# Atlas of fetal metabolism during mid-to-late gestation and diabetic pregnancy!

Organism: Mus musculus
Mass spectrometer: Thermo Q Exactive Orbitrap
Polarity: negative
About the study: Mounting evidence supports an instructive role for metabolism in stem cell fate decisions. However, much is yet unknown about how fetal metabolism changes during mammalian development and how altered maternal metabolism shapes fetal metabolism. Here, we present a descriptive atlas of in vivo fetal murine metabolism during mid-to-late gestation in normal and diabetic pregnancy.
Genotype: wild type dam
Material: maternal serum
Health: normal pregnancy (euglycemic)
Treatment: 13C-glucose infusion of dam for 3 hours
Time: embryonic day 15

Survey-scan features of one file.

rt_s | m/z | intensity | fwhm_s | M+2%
379 | 99.0435 | 9.6e4 | 22 | -
379 | 141.0152 | 5.9e4 | 19 | -
379 | 869.7082 | 4.7e4 | 57 | -
379 | 347.0568 | 4.5e4 | 13 | -
379 | 230.9954 | 4.3e4 | 41 | -
379 | 182.9469 | 3.1e4 | 45 | -
379 | 160.0962 | 2.9e4 | 19 | -
379 | 83.0122 | 2.3e4 | 22 | -
379 | 203.1024 | 2.3e4 | 19 | -
379 | 137.9850 | 2.0e4 | 38 | -
379 | 273.0273 | 2.0e4 | 19 | -
382 | 189.0865 | 1.4e5 | 22 | -
382 | 966.7887 | 1.1e5 | 38 | -
382 | 182.9559 | 9.7e4 | 22 | -
382 | 201.1230 | 7.9e4 | 16 | -
382 | 966.2325 | 5.8e4 | 35 | -
382 | 334.9902 | 4.3e4 | 38 | -
382 | 185.0052 | 4.3e4 | 16 | -
382 | 327.1580 | 3.5e4 | 16 | -
382 | 370.0751 | 3.4e4 | 13 | -
382 | 305.0976 | 3.2e4 | 22 | -
382 | 182.9957 | 3.1e4 | 19 | -
382 | 135.0697 | 3.0e4 | 32 | -
382 | 159.0393 | 2.5e4 | 19 | -
382 | 311.0025 | 2.1e4 | 35 | -
382 | 342.1173 | 2.1e4 | 13 | -
382 | 304.1000 | 2.0e4 | 16 | -
385 | 287.0508 | 2.4e5 | 26 | -
385 | 245.1130 | 1.3e5 | 19 | -
385 | 195.0735 | 8.7e4 | 16 | -
385 | 341.1198 | 7.0e4 | 13 | -
385 | 193.0339 | 6.9e4 | 32 | -
385 | 328.1244 | 4.7e4 | 13 | -
385 | 175.0595 | 4.2e4 | 32 | -
385 | 243.1224 | 4.1e4 | 16 | -
385 | 94.9690 | 3.1e4 | 73 | -
385 | 188.9378 | 2.2e4 | 16 | -
385 | 142.0856 | 1.9e4 | 16 | -
385 | 164.9535 | 1.8e4 | 51 | -
385 | 306.9936 | 1.7e4 | 22 | -
389 | 163.0232 | 5.1e5 | 29 | -
389 | 146.0442 | 1.6e5 | 23 | -
389 | 182.9347 | 1.2e5 | 26 | -
389 | 182.9874 | 1.1e5 | 37 | -
389 | 103.0020 | 9.5e4 | 35 | -
389 | 262.1219 | 5.6e4 | 16 | -
389 | 173.0806 | 5.5e4 | 22 | -
389 | 359.0969 | 5.0e4 | 16 | -
389 | 400.0889 | 4.6e4 | 13 | -
389 | 184.9324 | 4.0e4 | 57 | -
389 | 230.0154 | 3.7e4 | 22 | -
389 | 405.1509 | 3.6e4 | 19 | -
389 | 367.0642 | 3.1e4 | 16 | -
389 | 309.0056 | 2.9e4 | 60 | -
389 | 177.0752 | 2.8e4 | 13 | -
389 | 404.1040 | 2.8e4 | 16 | -
389 | 137.0259 | 2.3e4 | 60 | -
392 | 102.0544 | 4.5e5 | 22 | -
392 | 189.0014 | 4.2e5 | 16 | -
392 | 303.0569 | 3.2e5 | 25 | -
392 | 331.0516 | 1.7e5 | 19 | -
392 | 361.0621 | 1.1e5 | 16 | -
392 | 251.0022 | 1.0e5 | 16 | -
392 | 248.0586 | 9.1e4 | 19 | -
392 | 345.0671 | 4.1e4 | 19 | -
392 | 220.9913 | 3.5e4 | 13 | -
392 | 182.9735 | 3.5e4 | 60 | -
392 | 184.9518 | 3.3e4 | 60 | -
392 | 123.9004 | 2.1e4 | 26 | -
392 | 94.9758 | 1.8e4 | 47 | -
395 | 333.0673 | 3.5e5 | 16 | 20
395 | 197.0205 | 2.8e5 | 19 | -
395 | 359.0464 | 2.2e5 | 26 | -
395 | 167.0752 | 2.2e5 | 22 | -
395 | 378.1071 | 1.5e5 | 22 | -
395 | 318.0001 | 7.4e4 | 16 | -
395 | 316.0023 | 7.2e4 | 16 | -
395 | 246.9595 | 6.1e4 | 16 | -
395 | 373.0035 | 6.1e4 | 13 | -
395 | 365.0484 | 4.4e4 | 13 | -
395 | 379.0277 | 3.0e4 | 13 | -
395 | 286.9785 | 2.5e4 | 13 | -
395 | 256.0582 | 2.1e4 | 13 | -
398 | 224.9782 | 5.5e5 | 13 | -
398 | 205.0362 | 4.8e5 | 16 | -
398 | 167.0443 | 3.4e5 | 13 | -
398 | 166.9611 | 2.9e5 | 16 | -
398 | 166.9979 | 2.9e5 | 13 | -
398 | 167.0264 | 2.3e5 | 19 | -
398 | 226.9752 | 2.1e5 | 13 | -
398 | 268.9279 | 1.6e5 | 16 | -
398 | 230.9682 | 9.8e4 | 13 | -
398 | 182.9379 | 9.5e4 | 19 | -
398 | 228.9702 | 9.4e4 | 13 | -
398 | 210.9999 | 9.0e4 | 22 | -
398 | 270.9449 | 8.4e4 | 19 | -
398 | 272.9427 | 7.8e4 | 22 | -
398 | 444.9577 | 7.7e4 | 19 | -
398 | 214.7814 | 7.3e4 | 19 | -
398 | 377.0569 | 7.1e4 | 19 | -
398 | 216.7792 | 6.3e4 | 19 | -
398 | 334.8872 | 5.6e4 | 16 | -
398 | 166.0118 | 5.4e4 | 22 | -
398 | 330.8598 | 4.9e4 | 16 | -
398 | 205.5378 | 4.4e4 | 13 | -
398 | 212.7844 | 4.3e4 | 13 | -
398 | 134.9865 | 4.1e4 | 35 | -
398 | 191.0547 | 4.0e4 | 19 | -
398 | 274.0503 | 3.5e4 | 13 | -
398 | 207.0498 | 3.5e4 | 28 | -
398 | 340.9843 | 3.3e4 | 22 | -
398 | 94.9914 | 3.2e4 | 16 | -
401 | 254.8808 | 5.6e5 | 22 | -
401 | 411.0807 | 5.3e5 | 19 | -
401 | 252.8828 | 5.0e5 | 22 | -
401 | 167.0135 | 3.9e5 | 19 | -
401 | 167.0120 | 3.5e5 | 19 | -
401 | 270.9259 | 1.7e5 | 16 | -
401 | 305.0434 | 1.5e5 | 34 | -
401 | 279.0027 | 1.4e5 | 19 | -
401 | 337.0026 | 1.4e5 | 16 | -
401 | 124.0134 | 1.4e5 | 22 | -
401 | 339.0000 | 1.3e5 | 16 | -
401 | 167.0099 | 1.3e5 | 19 | -
401 | 272.0531 | 1.1e5 | 25 | -
401 | 214.9544 | 9.8e4 | 13 | -
401 | 216.9525 | 8.8e4 | 13 | -
401 | 185.0203 | 8.5e4 | 16 | -
401 | 332.8578 | 6.5e4 | 16 | -
401 | 359.1557 | 6.4e4 | 10 | -
401 | 257.0765 | 6.3e4 | 13 | -
401 | 347.0828 | 4.8e4 | 22 | -
401 | 249.9408 | 4.8e4 | 13 | -
401 | 184.9871 | 4.0e4 | 116 | -
401 | 203.0912 | 3.7e4 | 16 | -
404 | 239.1136 | 3.2e5 | 19 | -
404 | 204.9934 | 2.2e5 | 12 | -
404 | 293.0533 | 1.9e5 | 19 | -
404 | 448.1299 | 1.2e5 | 18 | -
404 | 171.0647 | 9.1e4 | 34 | -
404 | 376.8644 | 8.8e4 | 9 | -
404 | 239.0024 | 7.3e4 | 16 | -
404 | 282.1180 | 6.9e4 | 16 | -
404 | 295.0502 | 6.6e4 | 12 | -
404 | 255.8801 | 5.4e4 | 16 | -
404 | 201.0752 | 5.0e4 | 25 | -
404 | 132.8661 | 5.0e4 | 31 | -
404 | 253.8824 | 5.0e4 | 16 | -
404 | 247.9429 | 4.6e4 | 13 | -
408 | 138.8736 | 4.2e5 | 18 | -
408 | 136.8758 | 3.6e5 | 21 | -
408 | 181.0702 | 3.3e5 | 18 | -
408 | 167.0779 | 2.6e5 | 22 | -
408 | 330.9173 | 2.6e5 | 15 | -
408 | 142.9155 | 2.6e5 | 31 | -
408 | 286.9107 | 2.5e5 | 15 | -
408 | 292.0033 | 2.2e5 | 15 | -
408 | 267.9910 | 2.1e5 | 21 | -
408 | 312.9069 | 2.1e5 | 15 | -
408 | 209.9326 | 2.1e5 | 15 | -
408 | 285.0441 | 2.0e5 | 12 | -
408 | 182.8235 | 2.0e5 | 15 | -
408 | 290.0054 | 1.9e5 | 21 | -
408 | 269.0141 | 1.8e5 | 21 | -
408 | 267.0168 | 1.8e5 | 15 | -
408 | 220.0568 | 1.7e5 | 15 | -
408 | 130.9556 | 1.4e5 | 21 | -
408 | 332.9144 | 1.4e5 | 12 | -
408 | 140.8707 | 1.3e5 | 18 | -
408 | 180.8255 | 1.1e5 | 12 | -
408 | 288.9077 | 1.1e5 | 15 | -
408 | 167.0486 | 1.0e5 | 19 | -
408 | 184.8215 | 1.0e5 | 15 | -
408 | 314.9039 | 1.0e5 | 12 | -
408 | 224.0008 | 9.5e4 | 21 | -
408 | 196.8322 | 8.7e4 | 18 | -
408 | 187.0903 | 8.6e4 | 19 | -
408 | 96.9548 | 7.4e4 | 24 | -
408 | 650.1357 | 6.6e4 | 18 | -
408 | 203.0546 | 5.0e4 | 16 | -
408 | 190.0343 | 4.4e4 | 12 | -
408 | 232.9232 | 4.3e4 | 16 | -
410 | 256.1121 | 4.5e5 | 15 | -
410 | 366.0481 | 4.3e5 | 15 | -
410 | 368.0460 | 4.0e5 | 15 | -
410 | 160.0598 | 4.0e5 | 15 | -
410 | 286.0688 | 3.6e5 | 15 | 23
410 | 253.1020 | 3.6e5 | 15 | -
410 | 225.0641 | 3.0e5 | 15 | -
410 | 140.9176 | 2.8e5 | 31 | -
410 | 251.0952 | 2.8e5 | 15 | -
410 | 96.9427 | 2.8e5 | 27 | -
410 | 316.0787 | 2.8e5 | 15 | -
410 | 96.9940 | 2.7e5 | 27 | -
410 | 348.0854 | 2.7e5 | 18 | -
410 | 285.1192 | 2.6e5 | 15 | -
410 | 247.0923 | 2.5e5 | 18 | -
410 | 292.0889 | 2.3e5 | 12 | -
410 | 173.0075 | 2.2e5 | 31 | -
410 | 330.0177 | 2.1e5 | 15 | -
410 | 332.0157 | 2.1e5 | 12 | -
410 | 156.9835 | 2.1e5 | 18 | -
410 | 162.0665 | 1.8e5 | 12 | -
410 | 87.0070 | 1.7e5 | 15 | -
410 | 110.9741 | 1.5e5 | 15 | -
410 | 322.0994 | 1.5e5 | 12 | -
410 | 289.0785 | 1.4e5 | 12 | -
410 | 98.9546 | 1.3e5 | 18 | -
410 | 273.1000 | 1.3e5 | 18 | -
410 | 259.1223 | 1.3e5 | 15 | -
410 | 96.9808 | 1.0e5 | 15 | -
410 | 98.9393 | 1.0e5 | 21 | -
410 | 335.0264 | 1.0e5 | 25 | -
410 | 190.0496 | 9.6e4 | 21 | -
410 | 222.0638 | 9.3e4 | 15 | -
410 | 255.1087 | 8.9e4 | 12 | -
410 | 290.9894 | 8.8e4 | 12 | -
410 | 174.0391 | 8.2e4 | 19 | -
410 | 226.0111 | 7.1e4 | 21 | -
410 | 80.9636 | 6.7e4 | 97 | -
410 | 211.9300 | 6.3e4 | 15 | -
410 | 214.0475 | 6.3e4 | 15 | -
410 | 349.0316 | 5.9e4 | 15 | -
410 | 289.9953 | 5.0e4 | 12 | -
413 | 283.1125 | 5.1e5 | 15 | -
413 | 221.0416 | 4.7e5 | 12 | -
413 | 245.0421 | 4.7e5 | 18 | -
413 | 319.0046 | 3.7e5 | 15 | -
413 | 283.0286 | 3.4e5 | 15 | -
413 | 170.8316 | 3.4e5 | 24 | -
413 | 158.0320 | 3.1e5 | 18 | -
413 | 344.0731 | 3.0e5 | 12 | -
413 | 97.0026 | 2.5e5 | 18 | -
413 | 168.8345 | 2.1e5 | 24 | -
413 | 96.9649 | 1.9e5 | 18 | -
413 | 313.0552 | 1.8e5 | 15 | -
413 | 252.0987 | 1.8e5 | 15 | -
413 | 172.8283 | 1.7e5 | 28 | -
413 | 189.0866 | 1.6e5 | 24 | -
413 | 247.0390 | 1.6e5 | 15 | -
413 | 196.0630 | 1.6e5 | 21 | -
413 | 321.0013 | 1.6e5 | 15 | -
413 | 152.8819 | 1.5e5 | 27 | -
413 | 140.0084 | 1.5e5 | 18 | -
413 | 220.9362 | 1.4e5 | 21 | -
413 | 246.0453 | 1.4e5 | 12 | -
413 | 233.0767 | 1.3e5 | 12 | -
413 | 118.0830 | 1.3e5 | 18 | -
413 | 96.9204 | 1.1e5 | 27 | -
413 | 346.0700 | 1.1e5 | 12 | -
413 | 310.9262 | 9.6e4 | 21 | -
413 | 98.9912 | 9.5e4 | 15 | -
413 | 96.9618 | 9.5e4 | 18 | -
413 | 338.0608 | 8.9e4 | 12 | -
413 | 184.0598 | 8.0e4 | 139 | -
413 | 318.0759 | 8.0e4 | 12 | -
413 | 181.0272 | 7.9e4 | 18 | -
413 | 282.0321 | 7.4e4 | 12 | -
413 | 361.0052 | 7.1e4 | 15 | -
413 | 189.0751 | 7.1e4 | 21 | -
413 | 174.8273 | 6.9e4 | 25 | -
416 | 215.0206 | 5.8e5 | 40 | -
416 | 261.9909 | 5.8e5 | 21 | -
416 | 94.9234 | 5.7e5 | 30 | -
416 | 263.9890 | 5.5e5 | 21 | -
416 | 209.0287 | 4.1e5 | 36 | -
416 | 299.0229 | 3.9e5 | 15 | -
416 | 226.9949 | 3.8e5 | 31 | -
416 | 215.0228 | 3.8e5 | 40 | -
416 | 351.0557 | 3.8e5 | 18 | -
416 | 275.0527 | 3.7e5 | 24 | 35
416 | 306.0987 | 2.8e5 | 15 | -
416 | 263.9977 | 2.7e5 | 24 | -
416 | 157.0131 | 2.6e5 | 18 | -
416 | 176.0080 | 2.3e5 | 15 | -
416 | 154.0259 | 2.2e5 | 15 | -
416 | 218.9394 | 2.1e5 | 24 | -
416 | 72.0075 | 1.8e5 | 15 | -
416 | 325.0249 | 1.8e5 | 12 | -
416 | 257.0533 | 1.7e5 | 15 | -
416 | 72.9415 | 1.7e5 | 12 | -
416 | 185.0108 | 1.7e5 | 18 | -
416 | 312.1190 | 1.4e5 | 18 | -
416 | 306.0113 | 1.4e5 | 27 | -
416 | 276.0935 | 1.4e5 | 12 | -
416 | 217.0712 | 1.3e5 | 24 | -
416 | 353.0526 | 1.3e5 | 18 | -
416 | 318.0084 | 1.1e5 | 12 | -
416 | 298.0267 | 1.1e5 | 12 | -
416 | 228.9927 | 1.1e5 | 47 | -
416 | 206.0477 | 1.0e5 | 21 | -
416 | 120.0108 | 9.4e4 | 31 | -
416 | 222.0555 | 8.7e4 | 33 | -
416 | 70.9445 | 8.3e4 | 12 | -
416 | 373.0748 | 8.3e4 | 21 | -
416 | 308.9292 | 7.9e4 | 18 | -
416 | 232.0812 | 7.5e4 | 43 | -
416 | 154.8792 | 6.6e4 | 24 | -
419 | 298.1129 | 5.4e5 | 34 | 15
419 | 194.9780 | 5.4e5 | 24 | -
419 | 215.1169 | 5.0e5 | 40 | -
419 | 304.1330 | 3.3e5 | 28 | -
419 | 221.1406 | 2.9e5 | 37 | -
419 | 265.9958 | 2.7e5 | 21 | -
419 | 133.0504 | 2.7e5 | 27 | -
419 | 274.9761 | 2.4e5 | 12 | -
419 | 276.9738 | 2.1e5 | 15 | -
419 | 118.0841 | 1.8e5 | 18 | -
419 | 150.8848 | 1.5e5 | 27 | -
419 | 96.9707 | 1.4e5 | 15 | -
419 | 118.0537 | 1.3e5 | 15 | -
419 | 108.9003 | 1.3e5 | 27 | -
419 | 221.0659 | 1.3e5 | 24 | -
419 | 304.0151 | 1.2e5 | 27 | -
419 | 255.0124 | 1.1e5 | 15 | -
419 | 215.0144 | 1.0e5 | 34 | -
419 | 223.1384 | 1.0e5 | 31 | -
419 | 98.9537 | 9.0e4 | 27 | -
419 | 221.0747 | 8.6e4 | 49 | -
419 | 321.0810 | 8.2e4 | 12 | -
419 | 186.0867 | 7.7e4 | 12 | -
419 | 100.9694 | 6.8e4 | 21 | -
419 | 139.9828 | 6.5e4 | 12 | -
419 | 289.0611 | 4.7e4 | 87 | -
423 | 215.0681 | 4.8e5 | 24 | -
423 | 403.0520 | 3.6e5 | 12 | -
423 | 96.9586 | 1.9e5 | 24 | -
423 | 215.0110 | 1.8e5 | 24 | -
423 | 253.0084 | 1.8e5 | 12 | -
423 | 235.9848 | 1.6e5 | 12 | -
423 | 233.9872 | 1.6e5 | 12 | -
423 | 215.0540 | 1.5e5 | 30 | -
423 | 118.0364 | 1.2e5 | 15 | -
423 | 96.9759 | 1.2e5 | 79 | -
423 | 117.0177 | 1.0e5 | 73 | -
423 | 316.1135 | 9.8e4 | 15 | -
423 | 102.0180 | 9.3e4 | 30 | -
423 | 161.0075 | 9.3e4 | 49 | -
423 | 223.0150 | 8.8e4 | 12 | -
423 | 221.0304 | 8.4e4 | 37 | -
423 | 178.0422 | 7.8e4 | 12 | -
423 | 217.0070 | 6.8e4 | 18 | -
423 | 134.8929 | 6.1e4 | 27 | -
426 | 195.0177 | 5.2e5 | 18 | -
426 | 381.1327 | 5.1e5 | 18 | -
426 | 376.1160 | 3.6e5 | 15 | -
426 | 212.0192 | 3.4e5 | 15 | -
426 | 388.1224 | 3.4e5 | 15 | -
426 | 195.0422 | 3.1e5 | 25 | -
426 | 377.1192 | 2.5e5 | 15 | -
426 | 369.0827 | 2.4e5 | 12 | -
426 | 190.0373 | 2.2e5 | 15 | -
426 | 378.1226 | 2.1e5 | 15 | -
426 | 115.0020 | 2.0e5 | 40 | -
426 | 221.0191 | 1.6e5 | 33 | -
426 | 392.1282 | 1.6e5 | 15 | -
426 | 312.1047 | 1.5e5 | 15 | -
426 | 345.1020 | 1.1e5 | 18 | -
426 | 233.0292 | 1.0e5 | 15 | -
426 | 159.0647 | 9.6e4 | 27 | -
426 | 154.0391 | 7.9e4 | 22 | -
426 | 215.0784 | 7.8e4 | 21 | -
426 | 154.9266 | 7.1e4 | 24 | -
429 | 353.0874 | 5.2e5 | 15 | -
429 | 359.1080 | 3.0e5 | 18 | -
429 | 195.1239 | 2.7e5 | 25 | -
429 | 195.1191 | 2.0e5 | 24 | -
429 | 170.0556 | 1.6e5 | 18 | -
429 | 155.0575 | 1.5e5 | 18 | -
429 | 214.9873 | 1.4e5 | 28 | -
429 | 352.0913 | 1.4e5 | 15 | -
429 | 277.0317 | 1.1e5 | 37 | -
429 | 318.0403 | 1.1e5 | 15 | -
429 | 309.1302 | 1.1e5 | 12 | -
429 | 221.0055 | 7.8e4 | 34 | -
429 | 409.0999 | 7.3e4 | 15 | -
429 | 295.0055 | 7.3e4 | 18 | -
429 | 195.0271 | 6.3e4 | 15 | -
429 | 327.0854 | 6.2e4 | 21 | -
429 | 217.0113 | 4.7e4 | 24 | -
432 | 91.0294 | 5.8e5 | 15 | -
432 | 181.9644 | 5.7e5 | 12 | -
432 | 282.0639 | 5.5e5 | 21 | 15
432 | 221.0866 | 3.8e5 | 37 | -
432 | 221.0627 | 3.1e5 | 36 | -
432 | 340.1439 | 3.0e5 | 18 | -
432 | 288.0842 | 2.5e5 | 21 | -
432 | 217.0633 | 2.1e5 | 31 | -
432 | 293.0089 | 1.9e5 | 24 | -
432 | 166.0372 | 1.7e5 | 15 | -
432 | 215.0736 | 1.7e5 | 36 | -
432 | 223.0842 | 1.3e5 | 34 | -
432 | 215.0053 | 1.2e5 | 31 | -
432 | 182.8971 | 1.2e5 | 92 | -
432 | 318.0943 | 1.1e5 | 15 | -
432 | 141.0152 | 9.4e4 | 37 | -
432 | 182.9713 | 9.2e4 | 15 | -
432 | 324.0605 | 7.7e4 | 12 | -
432 | 223.0601 | 7.3e4 | 21 | -
435 | 334.1239 | 5.5e5 | 18 | -
